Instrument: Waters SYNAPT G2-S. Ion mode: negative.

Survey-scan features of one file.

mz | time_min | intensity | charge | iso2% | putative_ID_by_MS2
421.968 | 11.60 | 1.2e3 | - | - |
421.195 | 11.60 | 1.2e3 | 3 | - |
422.185 | 11.60 | 1.1e3 | - | - |
421.733 | 11.60 | 9.3e2 | - | - |
421.998 | 11.60 | 9.2e2 | - | - |
421.479 | 11.60 | 8.6e2 | - | - |
353.201 | 11.65 | 5.3e4 | 1 | 5 |
764.524 | 11.65 | 1.8e4 | 1 | - | C43H76NO8P [M-H]-
738.510 | 11.65 | 1.2e4 | 1 | - | PE 36:4, C41H74NO8P [M-H]-
325.185 | 11.73 | 2.0e5 | 1 | 3 | C18H29O3S-
291.200 | 11.73 | 9.5e4 | - | - |
183.012 | 11.73 | 1.8e3 | - | - |
422.060 | 11.73 | 1.2e3 | - | - |
422.107 | 11.73 | 1.2e3 | - | - |
337.185 | 11.73 | 9.0e2 | - | - |
293.206 | 11.79 | 1.3e3 | - | - |
740.523 | 11.87 | 5.3e3 | 1 | 13 | C41H76NO8P [M-H]-
794.572 | 11.87 | 2.9e3 | 1 | 16 |
293.180 | 11.93 | 1.7e5 | 1 | 4 | C14H29O4S-
714.509 | 11.93 | 6.3e3 | 1 | 10 | PE 34:2, C39H74NO8P [M-H]-
752.524 | 11.93 | 8.4e2 | 1 | - |
790.540 | 12.06 | 2.3e4 | 1 | - | PE 40:6, C45H78NO8P [M-H]-
804.577 | 12.06 | 1.5e4 | 1 | 15 |
744.556 | 12.06 | 2.7e3 | 1 | - |
778.560 | 12.06 | 1.5e3 | 1 | - |
397.227 | 12.20 | 2.4e4 | 1 | 5 |
830.593 | 12.20 | 2.4e4 | 1 | 12 | PC 36:2, C44H84NO8P [M+HCOO]-
770.571 | 12.20 | 3.8e3 | 1 | 13 |
409.264 | 12.25 | 1.7e3 | - | - |
423.223 | 12.25 | 1.2e3 | - | - |
323.190 | 12.25 | 8.2e2 | - | - |
796.592 | 12.33 | 9.7e2 | 1 | - |
677.436 | 12.39 | 9.3e2 | 1 | - |
692.622 | 12.45 | 1.4e4 | 1 | 12 | C43H82NO5-
666.606 | 12.58 | 2.6e4 | 1 | - | C41H80NO5-
441.254 | 12.66 | 1.8e4 | 1 | 7 |
818.591 | 12.66 | 1.1e3 | - | - |
435.243 | 12.66 | 9.5e2 | - | - |
362.238 | 12.72 | 2.4e3 | 1 | - |
844.608 | 12.72 | 1.1e3 | 1 | - |
325.185 | 12.80 | 1.4e5 | 1 | 5 | C18H29O3S-
719.465 | 12.80 | 1.2e3 | - | - |
305.216 | 12.85 | 2.6e5 | - | - |
291.200 | 12.85 | 9.1e4 | 1 | 4 |
307.223 | 12.85 | 3.3e3 | 1 | 8 |
453.290 | 12.85 | 1.1e3 | 1 | - |
485.280 | 12.91 | 1.1e4 | 1 | - |
308.216 | 12.91 | 1.9e3 | 1 | - |
341.005 | 12.91 | 8.8e2 | 1 | - |
306.219 | 13.18 | 3.8e4 | - | - |
307.213 | 13.18 | 1.1e4 | - | - |
529.307 | 13.18 | 6.0e3 | 1 | - |
277.185 | 13.18 | 3.6e3 | 1 | 7 |
353.216 | 13.18 | 2.5e3 | 1 | - |
321.210 | 13.18 | 1.0e3 | 1 | - |
391.288 | 13.18 | 9.5e2 | - | - |
339.200 | 13.26 | 5.0e5 | 1 | 4 |
573.332 | 13.26 | 6.1e3 | - | - |
367.231 | 13.26 | 3.0e3 | 1 | - |
335.226 | 13.26 | 1.7e3 | 1 | - |
311.169 | 13.26 | 1.6e3 | - | - |
149.994 | 13.26 | 1.3e3 | - | - |
265.148 | 13.26 | 1.2e3 | - | - |
497.316 | 13.26 | 8.9e2 | - | - |
465.305 | 13.32 | 1.2e4 | 1 | - |
307.195 | 13.32 | 5.5e3 | - | - |
407.188 | 13.32 | 4.7e3 | - | - |
388.253 | 13.32 | 4.6e3 | 1 | - |
617.358 | 13.32 | 3.4e3 | - | - |
183.012 | 13.32 | 2.8e3 | - | - |
100.933 | 13.32 | 1.3e3 | - | - |
373.203 | 13.32 | 1.3e3 | - | - |
134.894 | 13.32 | 1.1e3 | - | - |
766.540 | 13.38 | 3.8e5 | 1 | 19 |
742.540 | 13.38 | 1.6e5 | 1 | 10 |
832.608 | 13.38 | 4.6e4 | 1 | 11 | PC 36:1, C44H86NO8P [M+HCOO]-
790.540 | 13.38 | 3.8e4 | 1 | - | C45H78NO8P [M-H]-
794.571 | 13.38 | 2.4e4 | 1 | 12 |
716.523 | 13.38 | 2.0e4 | 1 | 10 |
714.510 | 13.38 | 1.9e4 | 1 | - | PE 34:2, C39H74NO8P [M-H]-
764.523 | 13.38 | 1.8e4 | 1 | - |
802.503 | 13.38 | 1.6e4 | 1 | - |
494.289 | 13.38 | 1.4e4 | - | - |
695.466 | 13.38 | 1.4e4 | 1 | - |
740.523 | 13.38 | 1.2e4 | 1 | - |
520.305 | 13.38 | 1.0e4 | - | - |
780.556 | 13.38 | 9.9e3 | 1 | - |
772.586 | 13.38 | 8.0e3 | 1 | 17 |
750.545 | 13.38 | 7.5e3 | 1 | - |
806.591 | 13.38 | 7.3e3 | 1 | 17 |
829.645 | 13.38 | 7.3e3 | 1 | - |
799.670 | 13.38 | 7.0e3 | 1 | 17 |
509.289 | 13.38 | 6.6e3 | 1 | - |
696.470 | 13.38 | 6.4e3 | - | - |
803.629 | 13.38 | 5.6e3 | 1 | - |
828.517 | 13.38 | 5.5e3 | - | - |
818.573 | 13.38 | 5.5e3 | 1 | 26 |
781.557 | 13.38 | 4.4e3 | - | - |
845.677 | 13.38 | 4.0e3 | 1 | - |
798.603 | 13.38 | 3.8e3 | 1 | - |
719.467 | 13.38 | 3.4e3 | 1 | - |
826.502 | 13.38 | 3.1e3 | 1 | - |
769.624 | 13.38 | 3.1e3 | 1 | - |
776.558 | 13.38 | 3.0e3 | 1 | - |
756.556 | 13.38 | 2.9e3 | 1 | - |
778.571 | 13.38 | 2.9e3 | - | - |
721.480 | 13.38 | 2.6e3 | 1 | - |
743.607 | 13.38 | 2.3e3 | 1 | - |
783.512 | 13.38 | 2.2e3 | 1 | 26 |
774.544 | 13.38 | 2.1e3 | 1 | - |
726.543 | 13.38 | 2.0e3 | - | - |
746.569 | 13.38 | 2.0e3 | - | - |
723.502 | 13.38 | 1.9e3 | 1 | - |
507.273 | 13.38 | 1.8e3 | - | - |
842.508 | 13.38 | 1.7e3 | - | - |
661.385 | 13.38 | 1.7e3 | - | - |
795.642 | 13.38 | 1.6e3 | 1 | - |
728.526 | 13.38 | 1.6e3 | - | - |
785.656 | 13.38 | 1.4e3 | - | - |
810.566 | 13.38 | 1.4e3 | - | - |
775.598 | 13.38 | 1.4e3 | 1 | - |
819.522 | 13.38 | 1.3e3 | - | - |
303.233 | 13.38 | 1.2e3 | - | - |
752.526 | 13.38 | 1.1e3 | - | - |
848.541 | 13.38 | 1.0e3 | - | - |
828.585 | 13.38 | 9.7e2 | - | - |
281.248 | 13.38 | 8.7e2 | - | - |
337.206 | 13.46 | 1.1e5 | 1 | - |
619.290 | 13.46 | 2.3e4 | - | - |
738.509 | 13.46 | 1.5e4 | 1 | - | PE 36:4, C41H74NO8P [M-H]-
810.528 | 13.46 | 1.1e4 | 1 | 16 |
804.575 | 13.46 | 8.6e3 | 1 | - |
830.593 | 13.46 | 5.8e3 | 1 | - |
831.660 | 13.46 | 5.1e3 | 1 | 15 |
595.291 | 13.46 | 4.3e3 | - | - |
483.274 | 13.46 | 4.1e3 | - | - |
747.567 | 13.46 | 2.7e3 | 1 | - |
634.338 | 13.46 | 2.3e3 | - | - |
771.640 | 13.46 | 1.9e3 | 1 | - |
622.336 | 13.46 | 1.6e3 | - | - |
493.264 | 13.46 | 1.5e3 | - | - |
786.507 | 13.46 | 1.4e3 | 1 | - |
500.279 | 13.46 | 1.3e3 | - | - |
409.237 | 13.46 | 1.3e3 | - | - |
480.311 | 13.46 | 1.2e3 | - | - |
820.517 | 13.46 | 1.2e3 | - | - |
750.438 | 13.46 | 1.0e3 | - | - |
319.232 | 13.46 | 1.0e3 | - | - |
283.265 | 13.46 | 9.3e2 | - | - |
760.492 | 13.46 | 9.3e2 | - | - |
542.290 | 13.46 | 8.3e2 | - | - |
834.530 | 13.52 | 4.4e4 | 1 | 16 |
762.509 | 13.52 | 2.7e4 | 1 | - | PE 38:6, C43H74NO8P [M-H]-
116.928 | 13.52 | 1.6e4 | - | - |
806.499 | 13.52 | 1.4e4 | 1 | - |
802.563 | 13.52 | 8.2e3 | 1 | - |
808.513 | 13.52 | 7.1e3 | 1 | - |
782.499 | 13.52 | 5.7e3 | 1 | - |
788.525 | 13.52 | 5.3e3 | 1 | - |
826.562 | 13.52 | 4.7e3 | 1 | - |
832.514 | 13.52 | 4.0e3 | 1 | - |
747.500 | 13.52 | 3.6e3 | 1 | - |
830.500 | 13.52 | 3.1e3 | 1 | - |
168.989 | 13.52 | 2.2e3 | - | - |
828.575 | 13.52 | 2.1e3 | 1 | - |
736.494 | 13.52 | 2.0e3 | 1 | - |
437.269 | 13.52 | 2.0e3 | 1 | - |
117.929 | 13.52 | 2.0e3 | - | - |
780.481 | 13.52 | 1.7e3 | - | - |
842.469 | 13.52 | 1.5e3 | - | - |
824.547 | 13.52 | 1.4e3 | 1 | - |
828.481 | 13.52 | 1.4e3 | - | - |
135.971 | 13.52 | 1.2e3 | - | - |
405.194 | 13.52 | 1.2e3 | - | - |
844.465 | 13.52 | 8.2e2 | - | - |
194.905 | 13.60 | 1.9e3 | - | - |
134.865 | 13.66 | 2.4e3 | - | - |
132.868 | 13.66 | 1.6e3 | - | - |
150.915 | 13.66 | 1.3e3 | - | - |
102.949 | 13.66 | 8.4e2 | - | - |
240.910 | 13.74 | 1.2e3 | - | - |
326.904 | 13.74 | 8.0e2 | - | - |
307.856 | 13.85 | 1.4e3 | - | - |
146.938 | 13.85 | 1.3e3 | - | - |
166.910 | 13.85 | 8.1e2 | - | - |
352.854 | 13.99 | 2.9e3 | 1 | - |
356.831 | 13.99 | 2.1e3 | - | - |
262.859 | 13.99 | 1.2e3 | - | - |
488.829 | 13.99 | 1.1e3 | - | - |
278.854 | 13.99 | 8.8e2 | - | - |
